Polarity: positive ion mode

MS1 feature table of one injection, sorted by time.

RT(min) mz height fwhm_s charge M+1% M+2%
15.17 244.884 1.7e1 8 - - -
15.17 154.975 1.3e1 5 - - -
15.17 470.477 1.2e1 6 - - -
15.17 112.469 1.0e1 3 - - -
15.17 282.899 9.1e0 4 - - -
15.17 240.890 8.1e0 6 - - -
15.18 114.015 3.3e1 16 - - -
15.18 522.501 2.6e1 4 - - -
15.18 636.629 2.4e1 9 - - -
15.18 558.511 1.3e1 6 - - -
15.18 666.649 1.2e1 4 - - -
15.18 178.996 1.1e1 6 - - -
15.19 524.511 2.5e1 8 - - -
15.19 778.530 2.3e1 5 - - -
15.19 494.469 2.1e1 6 - - -
15.19 111.729 7.1e0 5 - - -
15.20 578.557 2.8e1 6 - - -
15.20 592.581 2.5e1 4 - - -
15.20 562.529 2.4e1 6 - - -
15.20 963.600 1.2e1 6 - - -
15.20 584.621 9.0e0 4 - - -
15.20 245.880 4.2e1 7 - - -
15.21 518.457 1.4e1 4 - - -
15.22 548.520 3.5e1 7 - - -
15.22 507.269 3.1e1 5 - - -
15.22 591.271 2.6e1 4 - - -
15.22 646.619 1.7e1 4 - - -
15.22 454.775 1.0e1 5 - - -
15.23 564.558 3.4e1 4 - - -
15.23 526.526 2.2e1 2 - - -
15.23 505.259 1.8e1 3 - - -
15.24 256.919 2.6e1 7 - - -
15.24 520.491 2.4e1 11 - - -
15.24 662.652 1.8e1 5 - - -
15.24 619.589 1.7e1 8 - - -
15.24 569.592 1.1e1 5 - - -
15.25 688.674 1.2e1 5 - - -
15.26 606.591 2.6e1 5 - - -
15.26 496.484 2.4e1 6 - - -
15.26 600.537 1.8e1 6 - - -
15.26 273.165 1.7e1 9 - - -
15.26 507.261 3.0e1 5 - - -
15.26 494.460 2.3e1 3 - - -
15.26 534.497 1.9e1 4 - - -
15.26 582.601 1.8e1 3 - - -
15.26 156.991 1.6e1 4 - - -
15.27 101.010 4.1e1 32 - - -
15.27 550.530 3.2e1 5 - - -
15.27 508.482 2.6e1 6 - - -
15.27 417.244 2.0e1 3 - - -
15.27 927.250 1.9e1 8 - - -
15.27 422.366 1.1e1 5 - - -
15.27 111.280 5.8e0 6 - - -
15.28 165.992 3.4e1 9 - - -
15.28 522.508 3.0e1 5 - - -
15.28 605.589 1.4e1 3 - - -
15.29 578.576 3.1e1 3 - - -
15.29 595.597 1.7e1 5 - - -
15.29 543.216 8.1e0 5 - - -
15.30 536.528 3.4e1 4 - - -
15.30 313.914 2.2e1 4 - - -
15.30 241.889 2.0e1 4 - - -
15.30 100.964 1.9e1 3 - - -
15.30 602.563 1.7e1 4 - - -
15.30 183.961 1.7e1 8 - - -
15.30 167.985 1.6e1 11 - - -
15.31 580.575 3.0e1 6 - - -
15.31 538.537 2.9e1 11 - - -
15.31 610.617 2.3e1 5 - - -
15.31 588.557 2.2e1 6 - - -
15.31 608.616 2.1e1 4 - - -
15.31 676.669 1.6e1 3 - - -
15.31 478.425 9.1e0 6 - - -
15.31 592.577 3.1e1 6 - - -
15.31 510.498 3.0e1 4 - - -
15.31 103.957 1.9e1 39 - - -
15.31 246.887 1.3e1 3 - - -
15.31 125.972 1.3e1 13 - - -
15.31 559.148 1.1e1 5 - - -
15.31 928.238 1.0e1 6 - - -
15.32 102.126 1.5e1 7 - - -
15.32 497.483 8.1e0 10 - - -
15.32 516.454 7.6e0 3 - - -
15.33 564.540 3.1e1 3 - - -
15.33 526.517 3.0e1 4 - - -
15.33 534.511 2.6e1 5 - - -
15.33 484.498 1.8e1 4 - - -
15.33 498.513 1.8e1 5 - - -
15.33 625.648 1.2e1 5 - - -
15.33 918.482 8.1e0 5 - - -
15.33 547.496 8.1e0 4 - - -
15.34 588.547 3.2e1 5 - - -
15.34 648.645 2.2e1 3 - - -
15.34 110.016 1.8e1 4 - - -
15.34 149.027 1.7e1 6 - - -
15.34 100.958 1.6e1 4 - - -
15.35 554.546 2.3e1 3 - - -
15.35 156.993 1.8e1 8 - - -
15.36 574.526 2.4e1 3 - - -
15.36 649.652 2.1e1 4 - - -
15.36 541.556 1.4e1 5 - - -
15.36 591.554 1.4e1 7 - - -
15.37 562.534 3.8e1 5 - - -
15.37 507.276 3.2e1 5 - - -
15.37 576.560 3.0e1 5 - - -
15.37 114.017 2.9e1 12 - - -
15.37 417.232 2.7e1 3 - - -
15.37 313.278 2.3e1 3 - - -
15.37 563.547 2.2e1 9 - - -
15.37 302.899 1.4e1 6 - - -
15.37 149.936 8.1e0 5 - - -
15.37 111.803 7.6e0 4 - - -
15.37 550.529 3.7e1 9 - - -
15.37 564.548 3.0e1 3 - - -
15.37 646.612 1.9e1 5 - - -
15.37 468.468 1.4e1 4 - - -
15.37 682.625 1.2e1 4 - - -
15.37 137.969 1.2e1 7 - - -
15.37 185.985 7.1e0 3 - - -
15.38 522.496 3.2e1 6 - - -
15.38 620.627 2.6e1 6 - - -
15.38 676.664 1.8e1 3 - - -
15.38 712.649 9.1e0 4 - - -
15.39 566.555 3.7e1 5 - - -
15.39 552.550 3.3e1 16 - - -
15.39 138.981 3.2e1 4 - - -
15.39 165.989 3.0e1 7 - - -
15.39 286.910 2.1e1 6 - - -
15.39 768.528 1.0e1 4 - - -
15.39 716.693 9.5e0 7 - - -
15.40 604.576 2.7e1 5 - - -
15.40 482.476 1.6e1 6 - - -
15.40 492.451 1.3e1 3 - - -
15.41 548.526 3.2e1 5 - - -
15.41 648.632 2.6e1 7 - - -
15.41 110.020 2.2e1 10 - - -
15.41 662.654 1.4e1 7 - - -
15.42 592.573 3.2e1 3 - - -
15.42 555.525 2.0e1 4 - - -
15.42 101.968 1.6e1 4 - - -
15.42 672.663 1.5e1 5 - - -
15.42 182.190 1.3e1 5 - - -
15.42 524.519 2.8e1 3 - - -
15.42 256.918 2.5e1 5 - - -
15.42 568.565 2.2e1 8 - - -
15.42 241.890 1.6e1 6 - - -
15.42 554.455 1.4e1 5 - - -
15.42 716.184 1.4e1 4 - - -
15.42 509.491 1.4e1 4 - - -
15.43 650.654 2.4e1 7 - - -
15.43 579.568 1.8e1 6 - - -
15.43 500.514 1.1e1 3 - - -
15.43 571.491 1.0e1 4 - - -
15.44 507.282 3.1e1 4 - - -
15.44 114.017 2.2e1 19 - - -
15.44 494.815 1.8e1 4 - - -
15.44 691.692 1.3e1 2 - - -
15.44 105.959 8.1e0 8 - - -
15.45 223.991 3.9e1 4 - - -
15.45 536.508 3.0e1 3 - - -
15.45 586.528 2.0e1 7 - - -
15.45 147.947 1.5e1 3 - - -
15.45 751.511 9.1e0 11 - - -
15.46 620.614 3.7e1 8 - - -
15.46 616.569 2.9e1 5 - - -
15.46 484.486 1.6e1 7 - - -
15.46 663.466 1.1e1 9 - - -
15.47 245.880 4.4e1 16 - - -
15.47 338.337 3.4e1 5 - - -
15.47 564.541 3.3e1 3 - - -
15.47 566.551 3.2e1 3 - - -
15.47 660.639 2.2e1 4 - - -
15.47 637.310 1.7e1 4 - - -
15.47 527.531 1.3e1 2 - - -
15.47 547.493 1.3e1 8 - - -
15.48 538.529 3.9e1 5 - - -
15.48 927.253 2.3e1 12 - - -
15.48 778.559 2.2e1 5 - - -
15.48 639.139 1.2e1 4 - - -
15.48 610.626 2.7e1 5 - - -
15.48 648.650 2.3e1 4 - - -
15.48 593.571 2.1e1 4 - - -
15.48 595.588 1.9e1 3 - - -
15.49 963.603 2.5e1 5 - - -
15.49 542.570 2.0e1 5 - - -
15.49 113.962 1.3e1 6 - - -
15.49 504.448 1.2e1 6 - - -
15.49 137.965 1.2e1 13 - - -
15.49 170.099 1.1e1 7 - - -
15.50 674.652 2.5e1 8 - - -
15.50 286.907 1.7e1 6 - - -
15.51 548.515 3.7e1 7 - - -
15.51 606.603 2.7e1 5 1 57 -
15.51 540.555 2.6e1 6 - - -
15.51 136.025 1.2e1 5 - - -
15.52 552.547 3.8e1 6 - - -
15.52 662.662 2.4e1 7 - - -
15.52 563.542 2.1e1 5 - - -
15.52 549.506 1.7e1 4 - - -
15.52 484.494 1.4e1 5 - - -
